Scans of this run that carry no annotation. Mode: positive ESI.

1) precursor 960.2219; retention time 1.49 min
339.1811 53
340.1769 7
341.1975 31
342.2027 7
357.1930 6
358.2000 4
601.4315 4
622.0264 4
644.0099 100
645.0176 19
646.0212 5

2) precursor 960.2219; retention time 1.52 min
339.1818 65
340.1846 21
341.1981 32
342.2051 11
343.2178 5
357.1933 8
622.0251 9
644.0123 100
645.0106 10

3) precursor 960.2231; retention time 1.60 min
158.9368 3
339.1832 40
340.1850 17
341.0233 3
341.1976 28
342.1995 6
357.1970 10
644.0129 100
645.0155 9
646.0034 3

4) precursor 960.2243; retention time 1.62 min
337.1648 7
339.1833 57
340.1908 16
341.2011 35
342.2028 8
343.2072 4
357.1913 18
521.8922 3
622.0280 8
644.0107 100
645.0093 23
694.9692 3
852.6445 5

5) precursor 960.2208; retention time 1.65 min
158.9405 4
337.1534 5
339.1820 74
340.1847 14
341.1996 29
342.2048 12
343.2115 11
357.1938 4
358.1920 5
622.0294 4
644.0116 100
645.0132 21
662.7480 6
754.7782 4

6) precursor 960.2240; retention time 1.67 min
90.9482 6
339.1844 61
340.1845 11
341.1951 24
342.2029 12
343.2100 9
357.1918 11
358.1932 4
644.0110 100
645.0189 17

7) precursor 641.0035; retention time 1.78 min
325.2166 12
602.0238 100
603.0197 18
622.0216 34

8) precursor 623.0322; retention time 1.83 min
289.9327 4
331.9441 8
351.9508 6
393.9639 16
413.9705 9
415.9662 9
455.9824 12
457.9805 4
475.9889 17
477.9854 28
540.0037 77
541.0063 8
558.0151 24
623.0315 100

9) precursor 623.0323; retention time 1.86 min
289.9309 6
331.9433 10
351.9513 7
393.9639 17
413.9701 9
415.9675 10
455.9828 15
457.9796 5
475.9893 15
477.9843 30
540.0035 81
541.0077 9
558.0159 27
623.0316 100

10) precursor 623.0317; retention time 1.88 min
289.9297 5
331.9443 7
351.9511 7
353.9475 4
393.9639 15
413.9701 8
415.9658 10
455.9822 12
475.9906 16
477.9856 27
540.0043 78
541.0070 9
558.0151 23
623.0317 100

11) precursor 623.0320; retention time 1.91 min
289.9303 7
331.9453 9
351.9517 8
393.9640 21
413.9716 12
415.9663 12
455.9817 16
457.9778 5
475.9892 18
477.9850 32
540.0030 83
541.0071 11
558.0145 30
623.0317 100

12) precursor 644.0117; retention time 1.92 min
309.9480 6
524.9000 5
602.0227 21
622.0234 8
644.0103 100

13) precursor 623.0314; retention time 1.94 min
331.9423 9
351.9509 7
393.9631 19
395.9607 5
413.9712 12
415.9669 10
455.9817 16
457.9785 6
475.9890 18
477.9846 33
540.0031 82
541.0063 9
558.0152 25
623.0319 100

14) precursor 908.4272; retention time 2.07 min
155.0438 1
335.1268 2
413.1711 7
414.1822 4
500.2102 5
501.2189 1
578.2630 6
622.0317 1
665.2997 8
666.3013 2
743.3466 2
744.3522 1
745.3491 1
908.4257 100

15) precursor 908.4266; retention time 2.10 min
335.1290 4
336.1359 1
413.1764 5
500.2115 5
501.2100 1
578.2638 6
579.2613 3
622.0330 1
644.0082 1
665.2938 5
666.3026 1
743.3493 3
744.3419 1
908.4277 100

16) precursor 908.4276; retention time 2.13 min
335.1265 3
413.1765 6
414.1785 1
500.2105 4
501.2181 1
502.2210 2
578.2627 6
579.2582 3
644.0061 1
665.2971 6
666.2980 3
743.3459 3
744.3482 2
908.4271 100

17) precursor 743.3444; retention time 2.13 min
248.0905 2
335.1280 7
336.1347 1
413.1783 17
414.1799 4
500.2126 8
501.2163 4
578.2631 7
579.2639 4
622.0319 2
664.0441 1
743.3456 100

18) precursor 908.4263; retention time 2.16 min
335.1232 3
336.1321 1
413.1788 5
414.1867 2
500.2110 5
501.2200 1
578.2623 4
579.2635 1
622.0296 1
665.2974 3
666.2939 1
743.3459 3
744.3488 1
908.4262 100

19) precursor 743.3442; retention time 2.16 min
248.0937 2
335.1269 5
336.1310 1
413.1754 16
414.1822 3
427.2030 1
500.2146 12
501.2144 5
578.2629 6
579.2627 2
580.2804 1
622.0277 1
664.0480 1
743.3441 100

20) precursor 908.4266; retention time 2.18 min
226.9306 1
335.1264 3
336.1301 1
413.1791 6
414.1822 1
500.2144 5
501.2213 1
578.2590 3
579.2635 3
665.2971 4
666.2995 2
743.3400 2
744.3444 2
908.4271 100

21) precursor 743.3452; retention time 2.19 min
248.0889 3
335.1279 9
336.1280 3
413.1770 16
414.1819 6
415.1849 1
474.2329 1
500.2141 13
501.2164 4
558.0087 1
578.2639 6
579.2646 4
622.0310 1
743.3442 100

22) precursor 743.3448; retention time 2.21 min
248.0914 2
335.1262 10
336.1296 2
413.1774 19
414.1814 5
427.2047 1
500.2118 14
501.2179 4
578.2595 8
579.2655 4
580.2703 1
622.0332 1
740.4053 1
743.3437 100

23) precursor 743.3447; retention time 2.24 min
248.0904 3
335.1273 11
336.1275 3
413.1773 17
414.1839 4
500.2113 16
501.2105 3
502.2231 2
578.2629 9
579.2631 4
622.0222 1
740.4075 2
741.3983 1
743.3439 100

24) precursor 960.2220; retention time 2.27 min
337.1694 3
339.1854 57
340.1873 7
341.1981 28
343.1848 4
343.2188 4
357.1916 7
558.3592 4
644.0099 100
645.0095 21
696.0845 4

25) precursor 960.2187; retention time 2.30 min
226.9365 4
339.1833 58
340.1891 8
341.1975 22
343.2125 7
357.1972 13
538.8630 4
622.0361 4
644.0099 100
645.0115 11

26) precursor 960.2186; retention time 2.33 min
339.1851 38
340.1870 14
341.2003 15
342.1994 6
343.2037 5
357.1979 9
510.2534 3
622.0245 6
644.0107 100
645.0214 8
681.2737 4
957.5341 3

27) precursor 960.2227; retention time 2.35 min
225.1060 5
226.9364 6
339.1815 67
340.1875 13
341.1980 33
342.2065 8
343.2183 9
357.1924 9
582.3395 5
644.0112 100
645.0096 9
646.0142 8

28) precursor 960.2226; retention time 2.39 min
158.9448 4
339.1833 75
340.1867 23
341.1700 4
341.2030 30
342.2027 8
343.2085 6
357.1942 16
358.2034 4
622.0328 12
644.0091 100
645.0112 15
754.5347 5
755.1971 5

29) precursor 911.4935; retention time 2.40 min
142.0626 23
209.1132 21
243.1198 35
264.1582 21
268.1156 35
274.1319 22
292.1530 22
308.1475 24
386.1975 62
387.2044 13
409.2004 100
410.2014 27
469.2401 29
794.4162 20

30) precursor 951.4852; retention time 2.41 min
215.1035 9
243.0986 4
420.1682 6
622.0305 7
644.0107 8
834.4156 10
931.4707 4
933.4796 15
934.4907 20
951.4821 100

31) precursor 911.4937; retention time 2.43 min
209.1105 23
243.1207 18
264.1544 19
268.1156 53
292.1542 19
308.1524 30
386.2014 38
391.1854 22
409.2006 100
410.2061 16
469.2385 28
617.3254 18
794.4110 22
795.4165 17

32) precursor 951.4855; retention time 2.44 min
150.0677 4
327.2226 7
409.1929 4
453.2336 4
525.2722 4
855.7567 4
933.4837 22
934.4812 17
949.4721 7
951.4868 100

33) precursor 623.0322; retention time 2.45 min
269.9234 5
331.9439 10
351.9512 7
393.9637 20
413.9715 12
415.9671 11
455.9825 17
457.9788 6
475.9894 18
477.9853 33
540.0042 88
541.0062 9
558.0155 27
623.0314 100

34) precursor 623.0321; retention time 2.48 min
289.9316 6
331.9439 10
351.9512 6
393.9641 17
413.9719 12
415.9667 13
455.9832 17
457.9764 5
475.9899 21
477.9851 33
540.0038 87
541.0084 10
558.0148 26
623.0320 100

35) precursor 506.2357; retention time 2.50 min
150.0690 39
151.0751 6
158.0946 6
274.1289 27
275.1345 6
310.0553 5
345.1512 12
359.6538 6
368.1525 7
447.6943 7
484.2187 5
487.1548 5
497.2300 11
506.2368 100

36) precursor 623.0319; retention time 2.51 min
289.9303 6
331.9435 8
351.9489 7
393.9628 19
413.9698 12
415.9659 12
455.9832 17
457.9793 5
475.9896 18
477.9855 33
540.0042 87
541.0073 9
558.0150 27
623.0315 100

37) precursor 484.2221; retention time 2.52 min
150.0690 71
151.0723 9
274.1304 50
275.1347 7
323.1393 11
337.1384 7
346.1428 10
421.1324 7
425.6800 12
462.2086 12
475.2163 18
475.7179 11
477.1729 10
484.2216 100

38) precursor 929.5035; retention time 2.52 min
150.0692 18
181.1140 15
209.1110 38
243.1199 5
268.1155 9
295.1530 8
386.1999 100
387.2031 27
409.2010 16
469.2412 9
703.3692 5
770.4115 6
911.4926 24
912.4969 14

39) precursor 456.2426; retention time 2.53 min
114.0653 22
136.0883 67
142.0626 33
150.0687 100
151.0721 14
167.0610 14
181.1138 22
264.1574 14
268.1156 53
295.1525 20
339.7032 14
353.7013 17
391.1884 13
409.2024 14

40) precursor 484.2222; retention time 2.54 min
150.0690 73
151.0719 9
274.1310 53
275.1330 10
289.1061 8
323.1387 11
337.1367 7
346.1431 8
425.6811 12
462.2083 10
475.2166 18
475.7175 10
477.1728 11
484.2216 100

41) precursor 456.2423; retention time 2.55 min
114.0654 21
136.0883 60
142.0628 32
150.0689 100
151.0718 11
167.0605 12
181.1133 17
264.1571 18
268.1155 42
295.1534 15
339.7025 15
353.7016 19
391.1901 16
409.2009 18

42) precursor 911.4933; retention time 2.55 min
150.0691 25
153.1167 6
181.1140 21
209.1109 51
210.1143 7
268.1163 10
295.1542 13
386.1999 100
387.2032 24
409.2018 12
469.2398 8
703.3715 6
770.4096 6
911.4924 17

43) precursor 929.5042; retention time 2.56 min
150.0688 23
153.1165 6
181.1140 19
209.1110 44
210.1140 6
268.1162 10
295.1538 10
386.2001 100
387.2033 25
391.1910 5
409.2013 14
469.2405 9
911.4931 22
912.4957 13

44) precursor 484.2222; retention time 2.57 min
150.0689 96
151.0718 11
274.1305 64
275.1331 13
280.0995 9
323.1395 14
346.1427 12
421.1339 9
425.6812 12
462.2089 11
475.2156 21
475.7163 13
477.1722 12
484.2212 100

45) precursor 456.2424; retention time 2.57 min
114.0650 20
136.0883 66
142.0625 35
150.0686 100
167.0610 17
181.1157 17
224.0858 12
250.1032 11
264.1569 15
268.1157 44
295.1533 16
353.7015 18
391.1891 15
409.2023 17

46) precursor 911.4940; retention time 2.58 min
150.0691 24
153.1166 8
181.1142 22
209.1107 64
210.1130 7
243.1183 7
268.1161 15
292.1542 9
295.1539 12
386.1996 100
387.2037 26
409.2006 18
469.2415 9
911.4893 14

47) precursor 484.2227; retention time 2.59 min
150.0690 100
151.0728 10
274.1304 69
275.1340 20
280.1002 11
301.1260 9
323.1382 18
425.6807 10
426.1795 8
434.6815 9
475.2174 16
475.7162 12
477.1713 11
484.2221 94

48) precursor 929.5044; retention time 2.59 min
150.0689 19
181.1136 17
209.1107 36
268.1163 9
295.1542 12
386.1999 100
387.2032 24
391.1925 6
409.2012 17
469.2406 10
703.3698 7
770.4148 6
911.4923 21
912.4941 12

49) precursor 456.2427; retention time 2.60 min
114.0644 35
136.0876 66
137.0905 14
142.0624 31
150.0692 100
167.0623 18
181.1138 32
224.0865 18
250.1038 20
268.1159 42
269.1167 14
353.7025 18
391.1901 15
409.2025 16

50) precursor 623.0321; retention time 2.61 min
289.9303 4
331.9430 7
351.9508 5
393.9634 15
413.9701 10
415.9675 10
455.9815 12
457.9781 4
475.9888 19
477.9851 30
540.0042 82
541.0049 9
558.0158 27
623.0316 100

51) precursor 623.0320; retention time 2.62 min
289.9325 6
331.9423 9
351.9502 8
393.9633 19
413.9703 12
415.9659 12
455.9823 17
457.9786 6
475.9890 21
477.9852 34
540.0041 81
541.0071 11
558.0161 29
623.0319 100

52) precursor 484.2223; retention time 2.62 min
150.0692 100
151.0718 10
267.0931 8
274.1312 39
275.1339 12
289.1039 9
301.1273 8
323.1411 9
462.2035 10
462.7117 9
475.2174 14
475.7165 9
477.1764 11
484.2215 99

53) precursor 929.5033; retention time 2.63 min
150.0686 23
181.1138 12
209.1115 42
268.1189 9
292.1536 7
295.1520 8
386.1993 100
387.2021 26
409.2011 14
469.2383 9
703.3600 6
770.4081 7
911.4946 23
912.4983 14

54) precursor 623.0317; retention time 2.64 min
289.9302 7
331.9441 11
351.9503 7
393.9626 22
413.9703 12
415.9672 13
455.9837 19
457.9765 6
475.9903 22
477.9845 36
540.0036 94
541.0064 9
558.0146 30
623.0320 100

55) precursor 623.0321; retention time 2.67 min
289.9325 4
331.9435 9
351.9520 6
393.9625 19
395.9593 4
413.9714 12
415.9659 12
455.9829 16
475.9890 18
477.9858 34
540.0042 80
541.0049 8
558.0149 28
623.0322 100

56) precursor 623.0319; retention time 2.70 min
289.9310 6
331.9440 11
351.9498 7
393.9624 18
413.9708 14
415.9656 11
455.9814 16
457.9779 6
475.9908 20
477.9850 35
540.0040 90
541.0076 9
558.0143 29
623.0316 100

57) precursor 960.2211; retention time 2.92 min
339.1854 42
340.1882 17
341.1972 25
342.2013 5
357.1960 11
622.0319 5
644.0103 100
645.0186 12
646.0179 7

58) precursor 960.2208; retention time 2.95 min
90.9481 6
158.9411 8
339.1824 54
340.1880 13
341.1968 28
342.1991 7
357.1922 14
644.0115 100
645.0136 21
646.0208 8
696.3348 5
812.7492 5

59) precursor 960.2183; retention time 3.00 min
132.9617 6
337.1366 6
339.1846 57
340.1881 11
341.1999 27
343.2154 10
357.1979 8
420.1540 5
622.0606 5
644.0121 100
645.0119 18
726.8472 5

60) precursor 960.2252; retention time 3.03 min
339.1831 50
340.1847 11
341.1974 36
342.2005 7
343.2190 7
357.1942 8
644.0168 100
645.0142 11
646.0170 5

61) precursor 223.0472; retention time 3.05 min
73.0154 8
132.9890 9
151.0006 7
169.0140 7
176.9605 11
190.9815 67
191.9836 15
192.9761 7
196.9583 12
207.0141 75
208.0164 17
208.9941 100
209.9955 17
210.9945 7

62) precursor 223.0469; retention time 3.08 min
105.0422 11
140.9339 12
150.9985 13
162.9505 15
176.9603 19
180.9619 12
190.9836 71
191.9829 22
196.9591 16
207.0150 70
208.0143 13
208.9944 100
209.9929 17
210.9941 11

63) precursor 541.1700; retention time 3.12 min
227.9861 45
229.9839 39
280.1008 9
289.1064 11
318.1217 7
340.1299 16
354.1307 11
363.1365 17
386.0283 24
388.0277 19
477.1720 13
531.1649 12
532.1677 9
541.1713 100

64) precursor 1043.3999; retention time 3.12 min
215.1007 38
227.9856 21
229.9847 22
243.0984 74
268.1148 28
409.1993 42
498.0982 100
499.1031 26
500.0974 87
501.1010 29
1023.3874 22
1024.3947 14
1025.3901 30
1026.3911 14

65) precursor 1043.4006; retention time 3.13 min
120.0553 15
215.1006 39
227.9869 24
229.9835 20
243.0980 89
268.1158 28
409.2019 37
498.0992 100
499.1009 26
500.0974 91
501.0991 23
1023.3929 22
1024.3933 15
1025.3928 22

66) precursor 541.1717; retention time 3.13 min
227.9852 73
229.9831 62
340.1335 20
363.1381 32
386.0321 32
388.0316 41
421.1364 17
477.1717 18
515.1878 18
518.1588 19
531.1687 23
532.1665 16
532.6700 18
541.1711 100

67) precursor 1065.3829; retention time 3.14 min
158.9427 3
540.6742 3
644.0182 5
1021.3393 7
1048.3900 4
1063.3815 100
1065.3842 80

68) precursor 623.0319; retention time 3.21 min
289.9328 5
331.9435 9
351.9485 7
393.9643 19
413.9696 12
415.9655 10
455.9817 15
457.9758 6
475.9897 19
477.9851 30
540.0040 87
541.0064 9
558.0146 28
623.0310 100

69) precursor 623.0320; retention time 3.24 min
289.9305 7
331.9451 10
351.9507 6
393.9637 19
413.9702 11
415.9673 12
455.9835 15
457.9775 5
475.9908 17
477.9859 35
540.0043 82
541.0071 11
558.0153 27
623.0317 100

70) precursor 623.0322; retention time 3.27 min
289.9314 5
331.9432 10
351.9508 7
393.9631 18
413.9724 10
415.9662 11
455.9830 15
457.9790 6
475.9885 16
477.9846 30
540.0038 84
541.0071 10
558.0151 27
623.0312 100

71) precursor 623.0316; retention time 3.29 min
289.9308 5
331.9437 8
351.9496 6
393.9633 16
413.9710 11
415.9647 13
455.9834 17
457.9778 7
475.9895 20
477.9855 32
540.0038 83
541.0052 10
558.0141 27
623.0318 100

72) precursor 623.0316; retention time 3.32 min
289.9302 6
331.9449 9
351.9519 7
393.9633 18
413.9711 11
415.9651 11
455.9821 16
457.9781 6
475.9900 19
477.9848 31
540.0039 86
541.0064 10
558.0143 26
623.0315 100

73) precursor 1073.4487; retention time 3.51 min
215.1000 23
227.9865 18
243.0980 54
308.1500 82
309.1518 16
326.1609 100
327.1647 19
439.2494 81
440.2506 22
498.0983 71
499.1017 20
500.0976 72
914.3553 17
1055.4358 15

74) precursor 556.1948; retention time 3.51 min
227.9837 42
229.9838 50
282.1158 11
355.1543 10
378.1610 11
386.0319 27
387.0356 10
388.0271 28
533.1818 11
534.1827 14
545.2373 14
546.1861 17
546.2293 12
556.1944 100

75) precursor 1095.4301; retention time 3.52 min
1049.4309 3
1051.3970 6
1077.4181 4
1093.4272 76
1095.4316 100

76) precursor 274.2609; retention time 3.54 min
84.9304 4
88.0484 3
99.9574 4
102.0638 7
106.0592 9
134.9005 3
140.8968 3
158.9079 4
210.9317 4
212.9287 3
230.9433 3
256.2485 25
257.2527 5
274.2621 100

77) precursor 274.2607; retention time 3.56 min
84.9295 3
88.0460 10
99.9578 2
106.0580 6
158.9069 2
170.9354 3
194.9146 3
230.2310 2
231.2346 3
232.9164 2
250.9226 2
256.2483 23
272.2006 2
274.2610 100

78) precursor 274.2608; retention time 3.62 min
70.0328 4
84.9306 4
88.0465 7
102.0621 2
106.0589 6
136.9003 2
148.9962 2
158.9081 2
180.9116 3
212.2184 2
231.0421 2
256.2480 18
257.2523 2
274.2608 100

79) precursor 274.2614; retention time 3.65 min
84.9309 3
88.0470 8
99.9586 5
102.0614 3
106.0585 16
188.9456 2
194.9178 4
212.2222 3
212.9354 2
229.9394 2
230.2322 4
256.2496 19
257.2522 6
274.2612 100

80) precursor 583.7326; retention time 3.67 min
114.0650 51
142.0632 89
170.0755 57
197.1107 28
215.1041 44
227.9857 50
229.9839 51
250.1038 19
308.1476 18
361.6892 32
384.2037 24
391.1902 100
409.2018 26
425.2331 26

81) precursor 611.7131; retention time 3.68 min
227.9861 14
229.9830 17
331.1256 7
345.1252 7
354.1297 10
388.0299 8
522.1597 6
523.1584 9
531.1650 74
531.6662 40
532.1649 100
532.6653 47
533.1672 17
611.7122 23

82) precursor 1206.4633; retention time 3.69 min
532.1680 3
532.6683 2
611.2183 2
611.7131 2
612.2120 2
1045.3695 14
1046.3728 8
1047.3727 17
1048.3711 9
1049.3813 2
1204.4648 75
1206.4629 100

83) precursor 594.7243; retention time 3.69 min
114.0657 49
142.0633 100
170.0760 56
197.1103 40
215.1039 53
225.1083 36
227.9858 56
229.9848 71
243.0981 30
361.6906 39
384.2044 26
391.1912 98
392.1949 34
409.2026 32

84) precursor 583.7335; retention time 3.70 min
114.0645 57
142.0627 100
170.0769 36
197.1108 41
215.1037 37
215.1194 41
227.9871 36
229.9829 59
268.1161 23
298.1396 25
308.1512 24
326.1385 26
391.1914 49
409.1986 27

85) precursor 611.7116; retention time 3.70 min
227.9859 26
229.9830 18
296.2454 16
331.1259 15
354.1339 21
388.0221 12
522.1623 29
523.1615 18
531.1652 98
531.6661 45
532.1669 100
532.6678 54
533.1633 27
611.7123 39

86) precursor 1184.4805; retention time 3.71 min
215.1214 73
227.9836 32
243.0986 88
308.1476 48
384.2053 98
391.1896 58
409.1991 45
498.1003 80
499.1012 32
500.0990 100
550.2859 73
551.2891 28
1164.4712 40
1166.4713 41

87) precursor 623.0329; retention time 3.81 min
289.9315 4
331.9439 10
351.9514 7
393.9625 18
413.9700 12
415.9657 11
455.9819 15
457.9770 5
475.9895 17
477.9856 32
540.0037 76
541.0070 9
558.0145 27
623.0313 100

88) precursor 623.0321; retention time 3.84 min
331.9439 9
351.9519 6
393.9632 16
413.9702 12
415.9672 12
455.9826 15
457.9765 4
475.9883 18
477.9853 31
478.9873 4
540.0038 85
541.0063 9
558.0145 26
623.0313 100

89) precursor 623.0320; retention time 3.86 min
289.9312 5
331.9444 8
351.9518 5
393.9642 17
413.9709 11
415.9666 10
455.9830 15
457.9767 5
475.9892 18
477.9839 28
540.0039 82
541.0054 8
558.0148 28
623.0319 100

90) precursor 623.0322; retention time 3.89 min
289.9315 5
331.9436 10
351.9497 7
393.9633 19
413.9720 12
415.9665 10
455.9828 17
457.9785 6
475.9898 18
477.9850 31
540.0037 81
541.0070 9
558.0144 29
623.0319 100

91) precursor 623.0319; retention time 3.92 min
289.9304 5
331.9430 12
351.9510 7
393.9635 18
413.9703 12
415.9666 12
455.9838 18
457.9778 5
475.9896 19
477.9853 30
540.0045 82
541.0062 11
558.0147 27
623.0314 100

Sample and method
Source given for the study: Rivulariaceae
Acquired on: maXis
Sample: method: C18 reversed phase LC-MS/MS, maXis Q-TOF, ESI
Project: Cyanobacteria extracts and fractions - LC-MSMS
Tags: Rivulariaceae, Cyanobacteria
Accession: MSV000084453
